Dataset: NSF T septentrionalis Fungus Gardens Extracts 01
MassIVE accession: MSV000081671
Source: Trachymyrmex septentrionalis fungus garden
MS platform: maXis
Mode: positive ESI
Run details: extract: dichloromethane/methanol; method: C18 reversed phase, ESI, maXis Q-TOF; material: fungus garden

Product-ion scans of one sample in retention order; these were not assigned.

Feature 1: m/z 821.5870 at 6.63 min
173.101 20
201.091 20
211.062 24
213.175 18
231.147 18
245.156 16
260.153 22
301.210 37
319.226 100
320.236 23
333.149 16
335.189 39
349.232 18
351.159 18
353.201 21
362.271 30
366.740 18
374.148 20
376.241 22
388.866 17
441.346 21
477.769 18
497.352 17
523.338 19
525.354 45
526.359 28
569.310 22
653.268 22

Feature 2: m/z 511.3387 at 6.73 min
173.096 14
178.086 12
183.117 14
184.072 38
187.142 10
193.120 11
203.141 13
217.157 15
221.216 14
242.083 11
253.198 12
259.129 10
260.163 13
265.215 13
269.188 11
337.144 11
363.263 11
377.279 13
396.390 15
452.926 14
479.307 11
488.190 11
493.329 100
494.329 75
495.347 20
508.326 20
509.320 47
511.341 65

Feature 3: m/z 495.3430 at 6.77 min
187.122 6
190.049 6
198.133 5
201.137 6
201.166 11
205.128 6
223.123 6
234.200 5
237.186 7
244.128 6
283.120 5
285.107 5
306.239 7
341.241 9
367.147 6
369.199 8
380.264 8
397.276 6
419.288 5
433.260 6
434.313 6
464.272 6
468.820 6
476.348 6
490.199 6
492.828 7
493.325 29
495.339 100

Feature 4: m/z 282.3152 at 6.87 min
195.083 11
200.211 9
217.154 10
225.089 11
226.251 11
227.114 5
235.109 13
282.316 100

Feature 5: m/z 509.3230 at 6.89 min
169.083 7
184.075 28
205.126 8
207.173 11
235.129 8
243.140 9
256.139 8
257.160 10
261.154 9
285.061 7
291.178 9
293.089 7
301.247 8
303.175 7
307.109 10
327.310 9
365.066 7
379.283 8
410.263 8
451.275 7
465.292 13
477.092 9
491.320 10
492.314 8
495.269 8
506.322 11
507.313 15
509.323 100

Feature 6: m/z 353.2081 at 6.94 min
167.136 5
189.091 18
211.036 13
217.065 11
221.137 13
235.089 15
250.073 11
278.119 13
291.113 10
313.167 23
316.983 9
323.171 8
323.215 8
335.125 11
335.992 10
337.203 31
353.210 100

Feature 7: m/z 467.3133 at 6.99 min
176.150 38
177.171 46
187.143 47
189.161 100
193.096 47
199.156 57
213.039 40
217.156 40
221.133 45
221.161 38
229.163 38
238.797 53
253.198 38
257.228 52
287.237 40
311.206 83
324.240 63
325.247 49
356.236 57
370.254 64
381.189 38
395.124 40
405.314 53
423.329 54
433.315 39
451.344 39
465.329 60
467.309 50

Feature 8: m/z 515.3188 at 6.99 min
185.129 12
191.088 13
198.146 9
211.059 11
227.151 11
259.128 10
265.143 12
287.163 16
317.207 9
327.217 13
333.928 12
361.230 10
366.263 11
377.179 11
437.294 10
443.264 12
450.367 10
453.295 16
461.318 11
473.259 26
483.268 11
494.417 10
497.323 10
501.331 12
513.277 22
513.321 24
513.396 12
515.325 100

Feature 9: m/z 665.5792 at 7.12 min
184.073 100
185.076 8
209.133 9
254.251 7
262.244 7
299.189 12
300.201 7
313.268 16
345.248 7
351.303 17
360.190 7
365.164 8
367.298 9
369.309 19
374.194 7
376.282 7
403.319 7
411.361 10
425.343 7
446.257 8
448.417 8
459.267 8
483.368 10
493.269 7
570.304 8
575.345 7
649.265 7
663.439 20

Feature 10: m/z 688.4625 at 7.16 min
301.214 4
355.224 53
356.227 15
373.235 100
374.239 27
686.433 5

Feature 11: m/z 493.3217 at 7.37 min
177.126 38
190.098 36
194.053 43
199.145 49
200.156 52
207.121 46
219.141 42
226.168 36
227.109 36
239.124 37
242.131 32
253.076 37
274.057 45
291.153 34
308.150 45
311.194 46
321.130 43
323.247 34
323.274 32
337.070 34
369.272 40
378.134 31
411.364 36
430.345 37
431.268 53
433.258 100
442.272 51
449.301 36

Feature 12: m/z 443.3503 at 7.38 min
175.110 31
178.166 17
189.158 16
201.159 16
203.135 15
213.237 19
221.194 15
223.210 17
225.163 27
239.041 17
257.221 15
265.167 17
269.191 37
271.205 23
287.200 27
300.196 15
343.230 19
357.204 15
381.266 15
399.293 19
409.295 19
409.348 19
420.224 16
423.334 27
425.359 20
427.360 16
441.260 21
443.345 100

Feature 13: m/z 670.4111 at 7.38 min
222.116 8
254.123 9
257.231 8
313.222 8
321.165 11
322.194 8
349.195 8
372.181 10
385.306 19
386.289 10
403.335 8
419.268 8
421.340 14
429.222 12
470.135 8
490.298 8
524.252 10
552.208 9
608.395 8
621.449 8
651.468 8
652.528 8
667.388 14
667.417 14
667.474 13
668.412 9
668.452 12
670.404 100

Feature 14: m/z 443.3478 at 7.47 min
160.158 16
181.122 15
187.112 15
187.147 23
191.142 36
199.140 15
201.169 35
201.197 18
207.179 16
215.032 18
217.159 27
228.182 24
233.195 18
241.150 33
243.167 19
254.200 28
261.211 17
273.183 17
283.261 28
284.268 16
289.220 18
297.181 15
309.251 19
325.249 22
342.337 21
407.330 22
426.346 19
443.344 100

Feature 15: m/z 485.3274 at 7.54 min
193.126 25
209.114 11
225.165 16
246.192 10
247.209 10
294.683 10
301.186 22
351.304 32
367.303 21
368.310 10
369.314 41
370.322 13
383.322 13
393.323 11
394.320 15
405.313 11
411.323 65
412.330 17
421.308 10
439.321 100
440.319 41
441.333 13
451.325 11
467.314 10
469.342 16
470.321 10
483.304 20
485.330 58

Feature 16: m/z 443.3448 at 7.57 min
183.114 89
185.098 50
187.146 55
188.117 63
191.178 51
205.083 82
207.182 67
226.101 68
229.197 54
243.182 62
243.230 55
255.139 100
269.187 61
275.270 59
280.211 52
281.153 66
305.283 59
324.336 52
339.202 55
342.312 50
363.265 56
367.300 58
381.315 64
410.317 53
423.318 63
425.380 57
427.340 61
441.289 79

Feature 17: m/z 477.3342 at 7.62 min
186.086 13
189.062 10
191.107 9
193.160 8
195.067 13
197.093 10
204.187 10
205.158 12
211.131 8
221.137 8
231.164 11
233.108 8
269.148 8
275.283 11
282.117 9
283.165 10
306.281 8
306.308 12
313.061 9
313.111 9
325.260 12
333.237 8
335.188 12
364.322 11
375.270 8
433.333 8
463.339 9
477.330 100

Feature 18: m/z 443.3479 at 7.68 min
173.132 62
187.145 55
191.181 62
193.102 100
195.112 50
196.088 51
199.147 59
201.164 62
206.166 58
207.119 55
215.109 51
219.178 53
229.115 66
244.118 55
259.174 51
265.158 51
266.195 48
287.197 54
293.232 57
299.077 60
327.186 49
340.281 77
367.303 55
381.363 50
409.333 58
423.329 64
425.322 60
441.330 86

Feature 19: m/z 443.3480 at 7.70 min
171.120 51
175.146 63
187.137 39
189.164 100
191.146 40
195.117 66
197.135 37
199.111 35
206.168 33
207.167 36
211.147 37
213.161 51
215.182 57
217.196 55
226.030 36
229.194 74
238.151 56
241.127 33
249.160 44
257.225 53
324.280 49
385.277 36
395.321 41
423.328 64
424.326 49
425.333 45
441.284 35
441.333 42

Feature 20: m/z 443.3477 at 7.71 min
185.135 27
187.144 32
189.161 100
193.163 35
195.123 35
203.184 44
204.189 26
209.127 27
213.169 27
215.147 27
222.144 30
226.164 37
229.195 33
233.159 24
235.144 23
237.148 26
239.139 24
239.181 30
241.193 30
283.200 29
307.206 27
309.287 29
347.254 25
353.224 44
365.293 33
380.332 24
385.271 36
425.339 100

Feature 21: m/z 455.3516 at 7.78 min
189.165 67
191.175 30
201.159 41
202.165 53
203.175 76
211.144 56
213.167 37
217.165 33
217.197 36
231.178 34
233.153 56
235.168 100
239.176 28
247.194 31
267.206 33
273.191 27
275.200 34
283.163 32
287.199 64
297.266 29
301.223 36
341.248 32
354.327 32
408.350 28
409.347 81
437.339 45
439.358 43
455.348 57

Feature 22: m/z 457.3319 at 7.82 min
185.096 26
187.144 43
200.147 27
203.183 45
215.175 33
218.200 24
219.216 34
229.195 70
241.200 24
255.207 60
257.225 24
271.215 29
299.195 35
301.208 29
311.236 31
327.261 25
339.263 50
340.275 94
340.305 28
341.288 46
383.325 41
409.360 33
410.350 51
411.329 100
412.340 52
420.334 25
439.356 29
457.327 99

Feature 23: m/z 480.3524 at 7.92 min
167.082 27
183.079 41
185.097 33
203.173 14
204.180 45
215.145 29
221.152 31
223.057 31
226.053 33
251.144 30
256.191 17
259.082 26
269.190 57
299.071 64
300.045 18
300.363 12
390.260 32
395.326 33
397.351 15
417.334 38
451.323 22
463.318 34
480.355 100

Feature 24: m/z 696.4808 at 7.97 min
184.072 100
188.149 7
201.128 8
225.079 7
242.293 8
261.219 6
265.193 7
276.201 6
285.178 6
293.212 8
300.257 8
305.175 7
313.267 6
314.078 8
326.085 6
360.191 6
398.341 10
411.324 7
413.337 9
432.342 7
453.293 10
453.340 14
470.161 11
479.353 6
568.418 7
664.449 10
693.405 14
693.482 21

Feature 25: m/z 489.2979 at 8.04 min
181.053 1
182.162 1
185.085 2
187.148 1
189.179 1
217.097 1
229.195 1
269.181 1
271.201 1
299.244 1
336.123 1
340.275 1
354.282 1
355.085 1
375.255 1
381.320 1
383.328 1
404.296 1
409.303 1
411.321 1
432.299 1
435.342 1
436.337 1
449.306 1
471.343 2
487.289 1
487.376 1
489.297 100

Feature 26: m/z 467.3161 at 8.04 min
181.009 9
190.177 8
191.147 13
199.107 8
205.126 8
211.114 9
217.122 7
221.121 7
237.166 7
243.118 9
256.127 8
271.204 8
287.243 12
297.231 17
301.219 13
310.215 7
315.224 10
332.192 9
385.296 7
423.329 10
425.311 12
433.314 8
449.301 20
449.337 10
451.316 8
465.292 17
465.328 13
467.316 100

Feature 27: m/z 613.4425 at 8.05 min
187.161 6
189.165 9
241.153 6
247.140 6
253.192 6
255.209 7
267.207 6
271.203 6
283.162 6
291.084 6
299.196 5
312.057 5
337.260 6
343.262 5
349.125 5
406.325 5
417.307 10
423.332 7
437.337 8
438.308 8
439.355 100
440.367 14
441.359 8
454.335 6
457.331 7
592.267 6
610.398 7
611.429 14

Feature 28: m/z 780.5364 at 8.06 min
184.073 100
238.179 14
255.207 20
313.284 19
315.082 13
392.186 14
412.198 14
423.360 17
437.333 19
453.340 14
467.370 55
481.304 17
507.403 20
514.364 14
521.411 42
522.503 15
563.261 14
571.470 14
589.485 55
590.472 16
597.485 22
598.483 27
600.400 17
621.517 21
630.401 15
631.413 22
737.525 20
780.534 35

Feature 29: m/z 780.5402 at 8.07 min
184.075 100
219.134 12
247.176 11
277.215 13
278.245 12
299.202 32
314.284 12
357.140 11
392.183 12
464.229 11
467.369 53
521.415 12
577.520 11
589.481 19
590.488 11
607.282 10
630.406 27
653.374 12
689.459 14
711.492 10
712.493 13
717.455 17
721.467 14
735.462 20
777.490 14
777.538 11
778.492 22
780.540 11

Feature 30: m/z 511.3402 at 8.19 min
183.110 2
184.071 2
191.099 2
197.109 2
197.151 2
200.019 1
200.125 3
235.250 2
246.192 3
264.144 2
303.118 3
307.261 3
329.139 2
342.267 2
392.315 1
434.305 2
437.343 2
467.341 3
471.349 4
473.237 2
493.333 5
494.395 1
495.310 2
496.304 1
508.344 1
509.334 3
509.373 2
511.339 100

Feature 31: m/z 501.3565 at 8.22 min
174.135 6
179.083 5
200.080 6
209.154 5
241.151 5
245.186 5
247.203 5
253.178 14
257.198 5
257.231 4
259.209 6
261.220 6
263.124 4
263.151 5
265.170 7
268.176 6
283.249 4
285.197 7
309.188 6
341.273 5
443.373 6
471.316 5
482.411 6
483.349 10
483.464 4
499.307 9
499.341 10
501.355 100

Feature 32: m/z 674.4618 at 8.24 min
184.075 40
185.097 22
187.109 25
189.174 20
193.087 17
213.167 19
266.196 16
267.123 100
303.260 18
314.272 18
323.190 94
339.195 17
353.245 17
357.198 50
357.242 25
358.202 20
379.253 28
415.176 85
416.183 18
421.256 16
425.303 16
433.192 46
437.350 23
471.237 45
473.299 25
527.301 24
630.423 23
653.476 36

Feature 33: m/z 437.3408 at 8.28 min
182.049 23
185.098 17
197.129 27
201.171 19
203.178 18
204.185 18
205.118 17
206.102 18
209.186 17
229.118 21
229.165 17
229.194 19
233.189 20
237.149 20
243.206 18
262.147 17
272.237 17
277.199 16
315.228 18
315.266 17
321.254 17
345.258 18
367.258 20
369.288 17
393.337 17
401.308 20
423.323 26
437.337 100

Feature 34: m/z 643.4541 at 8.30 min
182.126 10
187.127 9
187.147 12
189.161 12
197.083 10
205.157 13
207.173 11
215.188 10
217.163 10
225.121 10
241.126 13
252.189 9
261.189 11
270.251 10
344.239 9
352.298 10
421.350 21
423.366 39
424.337 10
425.354 11
437.341 100
438.346 36
439.358 37
440.372 9
460.253 9
474.247 10
641.424 18
643.455 16

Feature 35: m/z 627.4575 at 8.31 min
175.148 5
187.148 6
189.164 5
217.161 4
239.180 5
285.228 5
303.200 4
325.252 6
407.326 5
419.336 4
421.348 7
423.358 7
433.311 4
435.323 7
437.336 15
439.358 100
440.359 40
441.360 5
453.335 8
454.346 5
553.365 5
560.245 4
579.450 4
611.428 6
624.388 6
625.352 5
625.431 5

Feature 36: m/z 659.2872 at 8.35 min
184.076 12
222.121 6
275.203 6
283.158 6
289.214 5
309.206 5
329.083 9
330.074 8
337.213 5
373.254 5
375.934 5
385.672 5
397.316 5
405.312 5
420.257 5
423.356 6
435.335 7
437.344 16
443.319 7
451.320 10
527.300 5
595.411 6
606.246 5
628.465 7
640.416 5
656.456 6
657.416 41
659.289 100

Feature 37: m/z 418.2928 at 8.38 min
171.110 13
195.103 9
203.143 8
213.069 10
213.167 6
217.126 9
246.199 8
251.104 5
265.163 7
276.090 6
283.206 5
300.266 12
306.173 19
308.164 6
310.157 8
313.171 9
337.201 9
337.292 7
339.075 10
359.151 5
362.149 8
365.302 13
381.326 8
385.298 10
388.137 6
400.328 6
407.215 8
418.288 100

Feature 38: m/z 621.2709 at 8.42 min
178.090 6
184.073 17
188.147 5
215.049 6
220.176 5
249.145 5
295.070 5
318.211 6
437.339 13
476.213 6
488.333 7
509.361 5
519.244 6
533.258 12
540.001 10
545.252 6
559.224 7
561.249 55
562.248 7
563.263 6
591.249 10
592.239 7
593.273 13
594.302 8
595.277 5
619.395 14
619.439 13
621.273 100

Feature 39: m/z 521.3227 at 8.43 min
184.068 2
201.160 1
207.026 1
217.192 1
255.782 1
281.237 2
313.289 1
319.082 1
363.312 1
389.306 1
405.178 2
423.383 2
424.465 1
425.297 2
435.260 2
441.799 1
449.108 2
463.316 1
467.318 2
468.327 1
472.345 2
491.249 1
502.351 2
503.376 1
518.382 2
519.267 1
519.367 2
521.326 100

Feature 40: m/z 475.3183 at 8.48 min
174.100 2
177.125 1
206.193 1
223.123 1
229.125 1
240.187 1
241.167 2
262.191 1
272.187 1
283.164 1
303.231 2
327.262 1
341.216 1
350.262 1
357.215 1
363.223 2
369.320 1
378.268 1
394.332 1
407.282 1
415.343 1
437.343 2
447.318 2
455.345 4
456.348 2
460.368 1
473.298 2
475.318 100

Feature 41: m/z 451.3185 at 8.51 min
197.131 8
199.111 10
201.094 7
203.140 15
205.195 12
219.136 7
227.105 8
231.097 9
231.207 8
243.210 9
255.214 7
269.199 9
311.194 8
315.193 12
319.242 10
323.274 9
325.252 7
338.254 7
357.292 11
365.285 8
401.332 7
405.322 7
407.329 10
417.310 9
434.290 9
435.330 38
437.350 8
451.316 100

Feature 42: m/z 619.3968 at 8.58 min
173.133 5
202.164 3
229.196 3
245.158 4
250.100 2
253.198 4
255.212 5
271.200 2
275.172 3
287.234 3
296.090 3
296.206 2
299.274 3
349.196 3
350.256 3
351.174 3
363.174 3
404.305 2
408.365 2
423.376 2
438.292 2
459.326 34
460.325 5
478.329 3
503.270 3
604.396 2
617.380 46
619.396 100

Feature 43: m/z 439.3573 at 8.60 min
171.122 25
175.147 34
187.149 49
189.166 47
197.138 30
201.163 51
203.179 55
205.194 37
213.172 47
217.198 51
219.175 71
235.163 26
273.224 28
274.233 33
281.229 43
282.962 25
284.215 28
285.185 33
286.221 32
309.259 43
311.273 53
312.270 33
405.351 29
406.361 40
421.354 31
423.326 100
437.344 71
439.361 86

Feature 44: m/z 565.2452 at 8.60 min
223.204 8
230.195 7
246.126 11
246.153 8
247.124 7
278.140 11
280.223 8
309.273 7
310.291 11
338.260 8
346.233 7
411.364 8
419.330 7
430.375 7
437.335 11
475.262 6
476.254 7
477.258 13
492.206 21
493.265 12
503.242 51
504.245 12
505.222 7
521.250 56
522.272 14
536.834 7
563.421 7
565.246 100

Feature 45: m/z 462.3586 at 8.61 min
168.064 59
175.155 67
189.090 71
191.105 67
195.135 49
201.165 72
208.096 44
225.044 48
226.049 59
233.194 56
241.020 53
243.212 67
250.149 78
264.885 57
277.219 52
296.171 81
303.201 48
306.205 100
331.269 50
349.046 65
353.217 48
355.224 77
386.314 44
389.291 65
408.271 53
445.325 57
447.320 54
459.327 71

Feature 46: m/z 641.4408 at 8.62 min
179.077 22
185.129 22
191.181 24
229.186 20
253.191 18
255.213 19
260.101 19
271.199 17
299.230 20
321.184 19
323.105 18
339.195 27
344.112 18
371.189 18
389.255 31
404.333 18
421.349 67
422.351 20
423.361 100
424.368 31
435.324 30
437.346 68
439.365 31
440.368 21
621.406 21
638.451 26
639.427 67
641.438 95

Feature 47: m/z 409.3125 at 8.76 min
173.100 26
179.083 30
181.104 25
183.114 46
185.131 40
191.109 81
195.117 43
196.123 37
197.135 74
205.117 35
211.148 40
221.135 32
223.147 100
233.134 39
233.190 27
237.170 28
248.157 37
249.163 43
251.185 26
265.160 27
267.168 29
271.199 24
283.170 26
295.161 26
303.209 26
321.261 32
363.300 82
391.296 47

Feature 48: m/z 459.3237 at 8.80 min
167.055 4
237.130 9
267.209 6
347.236 26
348.241 17
362.258 100
363.259 32
365.242 7
380.269 40
381.259 7
395.255 6
415.354 4
425.330 8
439.352 7
459.322 40

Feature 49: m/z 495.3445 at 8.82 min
197.134 6
203.174 5
209.082 7
209.114 7
217.117 6
219.025 5
219.215 6
245.115 6
259.241 14
260.243 7
311.301 6
318.263 6
331.267 6
355.225 17
373.237 6
375.226 5
379.123 5
436.303 8
463.321 8
465.371 6
476.316 11
477.330 25
477.366 8
478.342 15
492.302 8
493.283 9
493.336 9
495.343 100

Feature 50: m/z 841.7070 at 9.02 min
184.069 5
401.340 61
402.341 12
441.373 100
442.375 26
459.335 4
838.571 6
839.553 8

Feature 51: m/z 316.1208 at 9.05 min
191.143 6
196.072 7
197.079 11
197.133 8
207.116 8
212.969 4
217.030 8
217.161 6
231.048 10
232.041 9
233.058 11
234.050 8
234.130 8
255.075 7
260.059 91
261.053 9
261.080 7
262.060 15
263.054 8
267.135 7
269.184 8
286.075 12
300.093 8
302.196 5
316.123 100
